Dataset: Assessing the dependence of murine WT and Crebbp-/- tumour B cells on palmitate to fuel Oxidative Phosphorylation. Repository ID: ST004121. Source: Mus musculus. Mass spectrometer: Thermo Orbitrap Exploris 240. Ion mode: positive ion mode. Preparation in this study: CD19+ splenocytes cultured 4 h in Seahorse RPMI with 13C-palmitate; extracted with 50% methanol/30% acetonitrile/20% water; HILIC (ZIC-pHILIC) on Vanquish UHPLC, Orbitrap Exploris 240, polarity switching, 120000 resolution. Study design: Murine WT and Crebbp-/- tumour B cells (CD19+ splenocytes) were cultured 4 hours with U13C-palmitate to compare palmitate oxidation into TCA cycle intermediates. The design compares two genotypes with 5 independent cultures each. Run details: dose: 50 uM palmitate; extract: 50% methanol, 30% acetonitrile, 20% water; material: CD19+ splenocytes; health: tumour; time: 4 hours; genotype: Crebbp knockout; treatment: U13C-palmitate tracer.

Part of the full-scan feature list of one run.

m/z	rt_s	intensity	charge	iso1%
194.085	61	9.2e5	-	-
164.143	63	6.2e5	-	-
237.196	64	8.5e4	-	-
212.106	64	7.8e4	-	-
382.201	68	5.6e5	-	-
212.101	68	2.5e5	-	-
214.099	69	3.7e5	-	-
212.089	69	3.5e5	-	-
212.104	69	1.4e5	-	-
858.527	69	6.8e4	-	-
792.575	70	8.9e5	1	45
212.090	70	3.7e5	-	-
212.102	70	3.5e5	-	-
280.121	70	2.8e5	-	-
422.185	70	1.8e5	-	-
213.101	70	1.7e5	-	-
771.516	70	1.3e5	-	-
421.201	70	1.1e5	-	-
438.180	70	8.8e4	-	-
782.613	71	8.1e5	1	32
577.519	71	4.8e5	1	38
800.674	71	3.0e5	-	-
816.575	71	2.9e5	1	57
852.597	71	2.5e5	-	-
380.174	71	1.4e5	-	-
506.206	71	1.1e5	-	-
886.556	71	8.9e4	-	-
840.576	72	1.1e6	1	42
762.528	72	8.2e5	1	55
834.529	72	7.1e5	1	58
824.566	72	5.1e5	-	-
627.535	72	5.1e5	1	45
786.529	72	5.0e5	1	55
892.614	72	4.8e5	1	39
887.565	72	3.9e5	1	67
92.950	72	3.1e5	-	-
880.589	72	3.1e5	1	70
860.543	72	2.9e5	1	55
599.504	72	2.6e5	-	-
798.666	72	2.5e5	-	-
862.560	72	2.3e5	1	46
625.519	72	2.1e5	-	-
339.290	72	2.0e5	-	-
828.599	72	1.9e5	-	-
854.604	72	1.9e5	-	-
826.582	72	1.9e5	-	-
505.222	72	1.8e5	-	-
93.061	72	1.7e5	-	-
830.606	72	1.2e5	-	-
87.616	72	1.1e5	-	-
760.514	73	6.4e5	-	-
784.513	73	5.3e5	1	47
89.843	73	4.8e5	-	-
852.560	73	2.2e5	-	-
634.541	73	1.6e5	-	-
776.233	74	1.1e6	3	199
777.233	74	7.9e5	3	153
122.097	74	7.7e5	-	-
778.231	74	5.6e5	1	59
740.370	74	3.9e5	-	-
682.364	74	3.3e5	-	-
417.159	74	1.4e5	-	-
70.927	75	1.0e6	-	-
536.166	75	8.5e5	1	42
780.593	75	7.8e5	-	-
850.252	75	6.6e5	1	70
756.577	75	6.3e5	-	-
797.589	75	4.4e5	-	-
88.290	75	3.9e5	-	-
772.529	75	3.7e5	-	-
71.038	75	3.4e5	-	-
686.201	75	3.2e5	-	-
818.569	75	3.0e5	-	-
83.170	75	3.0e5	-	-
685.204	75	2.7e5	-	-
628.552	75	2.5e5	-	-
612.165	75	2.0e5	-	-
537.150	75	1.6e5	-	-
778.576	76	1.2e6	1	64
726.545	76	1.2e6	1	41
87.288	76	9.2e5	-	-
856.585	76	7.8e5	-	-
858.602	76	7.8e5	-	-
351.578	76	7.1e5	-	-
788.523	76	7.1e5	1	45
351.243	76	6.7e5	-	-
72.815	76	6.4e5	-	-
860.617	76	6.0e5	1	62
425.775	76	5.0e5	2	75
526.361	76	4.7e5	2	74
766.598	76	4.3e5	-	-
817.595	76	4.2e5	-	-
223.064	76	3.7e5	-	-
674.463	76	3.3e5	-	-
92.510	76	2.8e5	-	-
761.517	76	2.6e5	-	-
680.480	76	2.3e5	-	-
87.838	76	1.5e5	-	-
371.101	77	1.2e6	-	-
89.619	77	9.9e5	-	-
